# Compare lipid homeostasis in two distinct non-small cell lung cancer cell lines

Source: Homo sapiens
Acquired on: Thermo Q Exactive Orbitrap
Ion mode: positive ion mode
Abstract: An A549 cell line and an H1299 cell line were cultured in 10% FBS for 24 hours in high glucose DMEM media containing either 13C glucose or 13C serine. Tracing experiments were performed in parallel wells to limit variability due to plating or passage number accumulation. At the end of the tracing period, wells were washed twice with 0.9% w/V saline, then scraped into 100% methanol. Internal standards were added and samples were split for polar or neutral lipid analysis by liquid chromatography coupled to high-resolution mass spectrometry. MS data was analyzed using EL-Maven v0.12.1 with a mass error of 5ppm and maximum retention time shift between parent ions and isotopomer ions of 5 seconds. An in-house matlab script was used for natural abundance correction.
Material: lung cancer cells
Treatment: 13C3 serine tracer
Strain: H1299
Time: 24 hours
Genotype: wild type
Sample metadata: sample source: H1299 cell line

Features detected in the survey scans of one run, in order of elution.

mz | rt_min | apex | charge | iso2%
692.9285 | 1.78 | 2.6e5 | - | -
353.9676 | 1.78 | 2.5e5 | - | -
469.9187 | 1.78 | 2.3e5 | - | -
698.7837 | 1.78 | 2.3e5 | - | -
694.9253 | 1.78 | 2.1e5 | - | -
564.8335 | 1.78 | 1.6e5 | - | -
606.8803 | 1.79 | 1.3e6 | - | -
690.8802 | 1.79 | 1.0e6 | - | -
540.8511 | 1.79 | 8.9e5 | - | -
682.8099 | 1.79 | 6.3e5 | - | -
378.8419 | 1.79 | 4.8e5 | - | -
388.9602 | 1.79 | 4.8e5 | - | -
390.0105 | 1.79 | 4.4e5 | - | -
517.9738 | 1.79 | 3.6e5 | - | -
457.2709 | 1.79 | 3.4e5 | - | -
610.9251 | 1.79 | 2.9e5 | - | -
403.9097 | 1.79 | 2.7e5 | - | -
546.8931 | 1.79 | 1.9e5 | - | -
599.0148 | 1.79 | 1.9e5 | - | -
722.8286 | 1.79 | 1.9e5 | - | -
657.9358 | 1.79 | 1.8e5 | - | -
508.9341 | 1.80 | 8.3e5 | - | -
413.0047 | 1.80 | 7.4e5 | - | -
573.9696 | 1.80 | 5.1e5 | - | -
668.8328 | 1.80 | 4.9e5 | - | -
381.0790 | 1.80 | 4.3e5 | - | -
610.8741 | 1.80 | 4.1e5 | - | -
286.0158 | 1.80 | 3.3e5 | - | -
684.8069 | 1.80 | 3.1e5 | - | -
520.9736 | 1.80 | 2.5e5 | - | -
466.0178 | 1.80 | 2.4e5 | - | -
425.9371 | 1.80 | 2.4e5 | - | -
456.0396 | 1.80 | 2.4e5 | - | -
415.0017 | 1.80 | 2.3e5 | - | -
348.9729 | 1.80 | 2.3e5 | - | -
384.0147 | 1.80 | 2.2e5 | - | -
528.9221 | 1.81 | 4.2e5 | - | -
296.8388 | 1.81 | 4.1e5 | - | -
480.0335 | 1.81 | 3.1e5 | - | -
328.0352 | 1.82 | 9.3e5 | - | -
285.9955 | 1.82 | 7.0e5 | - | -
600.8067 | 1.82 | 6.0e5 | - | -
706.8543 | 1.82 | 5.4e5 | - | -
346.9756 | 1.82 | 4.8e5 | - | -
463.0148 | 1.82 | 3.5e5 | - | -
314.1207 | 1.82 | 3.2e5 | - | -
500.8636 | 1.82 | 3.1e5 | - | -
344.9279 | 1.82 | 2.9e5 | - | -
636.9666 | 1.82 | 2.0e5 | - | -
300.0120 | 1.82 | 1.6e5 | - | -
460.8450 | 1.83 | 1.1e6 | - | -
278.8992 | 1.83 | 7.3e5 | - | -
332.9987 | 1.83 | 4.0e5 | - | -
332.0009 | 1.83 | 3.1e5 | - | -
574.7651 | 1.83 | 3.0e5 | - | -
544.8453 | 1.83 | 2.8e5 | - | -
497.0049 | 1.83 | 2.7e5 | - | -
367.9987 | 1.83 | 2.5e5 | - | -
442.9050 | 1.83 | 2.3e5 | - | -
418.8605 | 1.83 | 2.3e5 | - | -
447.9691 | 1.83 | 2.1e5 | - | -
261.1307 | 1.83 | 2.1e5 | - | -
537.9921 | 1.83 | 2.0e5 | - | -
689.8866 | 1.83 | 2.0e5 | - | -
289.9356 | 1.83 | 2.0e5 | - | -
640.8254 | 1.83 | 1.9e5 | - | -
492.0412 | 1.83 | 1.7e5 | - | -
712.9277 | 1.84 | 1.2e6 | - | -
564.8956 | 1.84 | 1.0e6 | - | -
402.8865 | 1.84 | 8.4e5 | - | -
646.8986 | 1.84 | 8.2e5 | - | -
566.8927 | 1.84 | 7.4e5 | - | -
495.0079 | 1.84 | 7.4e5 | - | -
296.0093 | 1.84 | 7.1e5 | - | -
577.0111 | 1.84 | 6.2e5 | - | -
318.8862 | 1.84 | 5.7e5 | - | -
338.1182 | 1.84 | 4.6e5 | - | -
354.0242 | 1.84 | 3.7e5 | - | -
264.0138 | 1.84 | 3.4e5 | - | -
476.8190 | 1.84 | 3.1e5 | - | -
287.9925 | 1.84 | 2.8e5 | - | -
299.0669 | 1.84 | 2.7e5 | - | -
425.9571 | 1.84 | 2.2e5 | - | -
330.0947 | 1.84 | 2.2e5 | - | -
467.9972 | 1.84 | 2.1e5 | - | -
324.1027 | 1.84 | 1.8e5 | - | -
648.8956 | 1.84 | 6.1e5 | - | -
409.9631 | 1.84 | 5.8e5 | - | -
320.8833 | 1.84 | 4.5e5 | - | -
333.9917 | 1.84 | 3.6e5 | - | -
602.8036 | 1.84 | 3.6e5 | - | -
295.0252 | 1.84 | 3.1e5 | - | -
545.0181 | 1.84 | 2.8e5 | - | -
626.8480 | 1.84 | 2.8e5 | - | -
638.8281 | 1.84 | 2.7e5 | - | -
450.7774 | 1.84 | 1.9e5 | - | -
380.8391 | 1.84 | 1.9e5 | - | -
428.9788 | 1.84 | 1.9e5 | - | -
656.9657 | 1.85 | 7.4e5 | - | -
437.0492 | 1.85 | 6.8e5 | - | -
704.8572 | 1.85 | 5.7e5 | - | -
470.9633 | 1.85 | 5.2e5 | - | -
655.9730 | 1.85 | 3.8e5 | - | -
392.0172 | 1.85 | 3.1e5 | - | -
408.0590 | 1.85 | 2.8e5 | - | -
322.9312 | 1.85 | 2.7e5 | - | -
344.0092 | 1.85 | 2.6e5 | - | -
427.0884 | 1.85 | 2.4e5 | - | -
534.7779 | 1.85 | 2.2e5 | - | -
486.9374 | 1.85 | 1.8e5 | - | -
350.1208 | 1.85 | 1.7e5 | - | -
433.1683 | 1.86 | 7.1e5 | - | -
282.0957 | 1.86 | 6.6e5 | - | -
728.9019 | 1.86 | 6.5e5 | - | -
622.8541 | 1.86 | 6.4e5 | - | -
440.9078 | 1.86 | 4.7e5 | - | -
449.1467 | 1.86 | 3.5e5 | - | -
580.8698 | 1.86 | 3.3e5 | - | -
292.8756 | 1.86 | 2.8e5 | - | -
507.9410 | 1.86 | 2.4e5 | - | -
493.9642 | 1.86 | 2.3e5 | - | -
318.0242 | 1.86 | 2.3e5 | - | -
634.9185 | 1.86 | 2.2e5 | - | -
614.7834 | 1.86 | 1.9e5 | - | -
289.0171 | 1.86 | 1.7e5 | - | -
537.1947 | 1.87 | 7.9e5 | 1 | -
464.1169 | 1.87 | 7.3e5 | - | -
302.0115 | 1.87 | 6.6e5 | - | -
392.0430 | 1.87 | 4.8e5 | - | -
542.0183 | 1.87 | 3.5e5 | - | -
659.0141 | 1.87 | 3.3e5 | - | -
548.0208 | 1.87 | 3.2e5 | - | -
672.9400 | 1.87 | 3.0e5 | - | -
398.0304 | 1.87 | 2.9e5 | - | -
416.8631 | 1.87 | 2.8e5 | - | -
486.8867 | 1.87 | 2.4e5 | - | -
378.0121 | 1.87 | 2.3e5 | - | -
568.9402 | 1.87 | 2.1e5 | - | -
579.0076 | 1.87 | 2.1e5 | - | -
668.0844 | 1.87 | 2.0e5 | - | -
664.8700 | 1.87 | 1.9e5 | - | -
720.8306 | 1.87 | 1.9e5 | - | -
586.8806 | 1.87 | 1.7e5 | - | -
588.9400 | 1.88 | 1.2e6 | - | -
342.9307 | 1.88 | 7.0e5 | - | -
435.0087 | 1.88 | 4.0e5 | - | -
586.0811 | 1.88 | 3.6e5 | - | -
460.0152 | 1.88 | 3.5e5 | - | -
324.0404 | 1.88 | 3.4e5 | - | -
524.9082 | 1.88 | 2.3e5 | - | -
713.9312 | 1.88 | 2.3e5 | - | -
736.9723 | 1.89 | 1.4e6 | 1 | 37
419.1527 | 1.89 | 9.7e5 | - | -
342.0300 | 1.89 | 5.5e5 | - | -
590.9370 | 1.89 | 5.4e5 | - | -
601.0556 | 1.89 | 4.4e5 | - | -
453.0229 | 1.89 | 2.2e5 | - | -
510.9819 | 1.89 | 2.2e5 | - | -
438.9704 | 1.89 | 2.2e5 | - | -
652.0526 | 1.89 | 2.2e5 | - | -
348.0536 | 1.89 | 2.0e5 | - | -
317.0299 | 1.89 | 2.0e5 | - | -
547.9127 | 1.89 | 1.9e5 | - | -
311.9829 | 1.89 | 1.9e5 | - | -
698.7839 | 1.89 | 1.8e5 | - | -
332.7502 | 1.89 | 1.6e5 | - | -
574.9628 | 1.90 | 1.4e6 | - | -
519.0524 | 1.90 | 6.9e5 | - | -
273.0431 | 1.90 | 6.1e5 | - | -
392.1054 | 1.90 | 5.0e5 | - | -
314.9827 | 1.90 | 4.6e5 | - | -
490.0622 | 1.90 | 4.6e5 | - | -
298.0247 | 1.90 | 4.5e5 | - | -
298.0697 | 1.90 | 3.9e5 | - | -
572.0652 | 1.90 | 3.7e5 | - | -
530.1462 | 1.90 | 3.5e5 | - | -
532.0049 | 1.90 | 2.9e5 | - | -
377.1057 | 1.90 | 2.9e5 | - | -
628.9583 | 1.90 | 2.4e5 | - | -
558.8221 | 1.90 | 2.3e5 | - | -
592.9851 | 1.90 | 2.1e5 | - | -
350.0117 | 1.90 | 2.1e5 | - | -
744.8757 | 1.90 | 2.0e5 | - | -
630.0241 | 1.90 | 1.9e5 | - | -
455.9891 | 1.90 | 1.8e5 | - | -
404.9341 | 1.90 | 1.7e5 | - | -
612.9845 | 1.91 | 1.5e6 | - | -
302.0737 | 1.91 | 1.1e6 | - | -
531.9849 | 1.91 | 5.0e5 | - | -
441.0942 | 1.91 | 4.6e5 | - | -
522.9110 | 1.91 | 4.5e5 | - | -
422.0747 | 1.91 | 3.5e5 | - | -
562.0367 | 1.91 | 3.0e5 | - | -
327.0593 | 1.91 | 2.8e5 | - | -
412.1039 | 1.91 | 2.5e5 | - | -
460.0718 | 1.91 | 2.2e5 | - | -
379.1124 | 1.91 | 2.1e5 | - | -
457.0681 | 1.91 | 2.0e5 | - | -
378.0688 | 1.91 | 8.9e5 | - | -
670.9431 | 1.91 | 7.7e5 | - | -
